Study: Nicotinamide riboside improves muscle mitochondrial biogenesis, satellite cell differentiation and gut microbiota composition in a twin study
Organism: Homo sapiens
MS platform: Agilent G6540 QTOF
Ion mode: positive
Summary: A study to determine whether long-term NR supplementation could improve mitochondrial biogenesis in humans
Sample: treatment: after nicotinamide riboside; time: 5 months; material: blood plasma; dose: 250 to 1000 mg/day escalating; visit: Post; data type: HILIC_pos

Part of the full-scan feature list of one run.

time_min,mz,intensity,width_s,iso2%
3.52,313.156,4.1e2,7,-
3.53,544.512,8.1e2,12,-
3.53,260.041,6.8e2,3,-
3.53,207.067,4.5e2,4,-
3.54,340.353,1.8e3,6,-
3.54,116.891,1.7e3,6,-
3.54,225.035,1.3e3,4,-
3.54,145.097,9.5e2,9,-
3.54,408.178,9.2e2,4,-
3.54,366.372,8.8e2,8,-
3.54,190.823,7.8e2,12,-
3.54,990.100,7.5e2,6,-
3.54,758.568,7.4e2,9,-
3.54,146.082,7.3e2,3,-
3.54,158.117,5.5e2,9,-
3.54,239.080,5.5e2,10,-
3.54,59.060,5.3e2,8,-
3.54,191.074,5.3e2,7,-
3.54,129.101,5.2e2,3,-
3.54,506.214,4.3e2,6,-
3.55,158.067,2.0e3,9,-
3.55,336.324,1.7e3,7,-
3.55,189.058,9.4e2,9,-
3.55,468.580,8.7e2,12,-
3.55,992.099,7.4e2,9,-
3.55,1008.072,6.7e2,4,-
3.55,994.096,5.9e2,9,-
3.55,162.126,5.4e2,7,-
3.55,594.160,5.4e2,8,-
3.55,541.450,5.4e2,10,-
3.55,203.063,4.7e2,9,-
3.55,520.340,4.6e2,11,-
3.55,996.096,4.4e2,7,-
3.55,308.115,4.4e2,8,-
3.55,1004.071,4.2e2,7,-
3.55,564.477,4.1e2,5,-
3.56,283.007,1.6e3,4,-
3.56,301.119,1.1e3,6,-
3.56,312.157,1.1e3,8,-
3.56,364.142,9.2e2,9,-
3.56,266.108,7.8e2,4,-
3.56,269.979,6.3e2,4,-
3.56,615.088,5.9e2,7,-
3.56,1004.081,5.9e2,8,-
3.56,472.576,5.5e2,13,-
3.56,297.244,5.4e2,9,-
3.56,546.510,5.4e2,9,-
3.56,1012.071,4.9e2,5,-
3.56,786.599,4.6e2,15,-
3.56,988.098,4.6e2,7,-
3.56,195.149,4.5e2,4,-
3.56,585.475,4.5e2,14,-
3.56,101.060,4.2e2,4,-
3.56,262.167,4.2e2,4,-
3.56,346.132,4.1e2,17,-
3.57,376.298,1.5e3,11,-
3.57,285.006,1.5e3,4,-
3.57,276.197,1.2e3,6,-
3.57,266.223,7.1e2,7,-
3.57,394.648,6.7e2,17,-
3.57,299.139,6.2e2,11,-
3.57,636.419,5.3e2,4,-
3.57,320.961,5.2e2,4,-
3.57,490.547,5.2e2,13,-
3.57,694.375,5.2e2,7,-
3.57,710.349,5.1e2,8,-
3.57,248.783,4.5e2,16,-
3.57,498.400,4.2e2,18,-
3.57,782.568,3.9e2,9,-
3.57,398.645,3.9e2,6,-
3.58,496.341,1.4e3,9,-
3.58,470.578,9.5e2,12,-
3.58,246.784,9.3e2,16,-
3.58,466.207,8.0e2,6,-
3.58,219.069,6.8e2,9,-
3.58,974.125,5.5e2,7,-
3.58,524.370,5.4e2,13,-
3.58,616.443,5.4e2,6,-
3.58,273.736,4.8e2,5,-
3.58,558.484,4.7e2,7,-
3.58,180.101,4.2e2,10,-
3.58,184.046,3.8e2,8,-
3.59,290.105,8.0e2,3,-
3.59,547.399,7.7e2,7,-
3.59,318.718,6.7e2,17,-
3.59,408.332,5.1e2,5,-
3.59,821.703,4.7e2,9,-
3.59,976.122,4.3e2,6,-
3.59,602.466,4.2e2,5,-
3.59,522.355,4.0e2,10,-
3.59,181.171,4.0e2,4,-
3.59,676.679,3.9e2,7,-
3.59,367.376,3.8e2,3,-
3.59,275.733,3.8e2,9,-
3.60,337.143,1.7e3,12,-
3.60,244.191,1.3e3,7,-
3.60,226.161,1.2e3,5,-
3.60,369.383,6.2e2,9,-
3.60,322.714,6.1e2,21,-
3.60,435.179,5.2e2,8,-
3.60,484.407,5.0e2,10,-
3.60,796.783,4.9e2,12,-
3.60,128.071,4.3e2,7,-
3.60,565.562,4.2e2,5,-
3.60,548.506,3.9e2,5,-
3.61,384.348,1.1e3,10,-
3.61,554.298,1.0e3,5,-
3.61,351.330,6.5e2,12,-
3.61,538.538,5.8e2,6,-
3.61,798.780,4.3e2,14,-
3.62,575.226,9.3e2,2,-
3.62,114.065,8.5e2,21,-
3.62,203.068,6.5e2,9,-
3.62,675.674,6.5e2,9,-
3.62,815.716,6.3e2,15,-
3.62,166.086,5.6e2,6,-
3.62,224.130,4.9e2,5,-
3.62,363.314,4.8e2,7,-
3.62,281.248,4.7e2,11,-
3.62,394.312,3.9e2,5,-
3.63,402.098,7.0e2,6,-
3.63,542.511,6.3e2,12,-
3.63,244.786,5.9e2,18,-
3.63,279.031,5.2e2,9,-
3.63,618.441,4.6e2,13,-
3.63,819.707,4.3e2,12,-
3.63,189.053,4.2e2,7,-
3.64,512.415,1.9e3,67,-
3.64,600.468,1.2e3,34,-
3.64,136.112,1.0e3,10,-
3.64,375.097,1.0e3,9,-
3.64,196.024,8.2e2,7,-
3.64,234.222,7.2e2,7,-
3.64,212.146,7.2e2,4,-
3.64,266.106,6.5e2,6,-
3.64,459.309,4.6e2,4,-
3.64,452.609,3.9e2,9,-
3.65,251.154,4.6e2,10,-
3.67,707.492,1.0e3,7,-
3.67,199.064,6.9e2,4,-
3.67,309.298,4.9e2,9,-
3.67,172.853,4.8e2,4,-
3.67,111.091,4.4e2,10,-
3.67,710.205,3.8e2,12,-
3.68,380.338,1.9e3,50,-
3.68,122.081,1.3e3,6,-
3.68,336.315,1.1e3,30,-
3.68,377.326,1.0e3,27,-
3.68,273.049,9.4e2,6,-
3.68,243.135,5.9e2,9,-
3.68,350.111,5.5e2,9,-
3.68,410.346,4.4e2,6,-
3.68,208.134,4.2e2,7,-
3.68,476.191,3.8e2,6,-
3.69,320.716,1.0e3,14,-
3.69,333.299,8.5e2,11,-
3.69,363.310,7.7e2,27,-
3.69,114.055,5.9e2,7,-
3.69,396.645,5.6e2,17,-
3.69,585.355,5.2e2,5,-
3.69,133.075,4.9e2,4,-
3.69,454.604,4.7e2,12,-
3.69,178.159,4.0e2,4,-
3.69,331.062,3.9e2,4,-
3.71,122.054,7.5e2,17,-
3.71,142.097,5.1e2,12,-
3.71,272.230,4.7e2,4,-
3.71,294.254,3.9e2,9,-
3.72,131.118,1.4e3,6,-
3.72,469.393,9.7e2,10,-
3.72,170.854,6.6e2,9,-
3.72,615.487,6.0e2,38,-
3.72,283.176,5.9e2,17,-
3.72,114.091,5.6e2,7,-
3.72,372.271,4.4e2,5,-
3.72,528.431,4.0e2,3,-
3.73,644.493,7.5e2,24,-
3.73,428.383,5.9e2,24,-
3.73,347.317,4.3e2,7,-
3.74,364.341,1.5e3,29,-
3.74,213.142,4.7e2,12,-
3.74,266.225,4.5e2,4,-
3.74,319.283,4.1e2,12,-
3.74,211.144,3.8e2,5,-
3.75,286.129,1.7e3,6,-
3.75,364.306,4.4e2,19,-
3.75,257.222,4.0e2,18,-
3.75,288.226,3.9e2,6,-
3.75,209.165,3.8e2,7,-
3.76,540.446,1.6e3,66,-
3.76,497.423,7.8e2,52,-
3.76,145.076,4.3e2,7,-
3.76,440.383,4.2e2,16,-
3.76,81.987,3.9e2,10,-
3.77,147.048,1.4e3,7,-
3.77,243.133,6.9e2,10,-
3.77,168.122,6.5e2,13,-
3.77,358.093,4.6e2,13,-
3.77,281.087,4.3e2,4,-
3.77,202.917,3.8e2,4,-
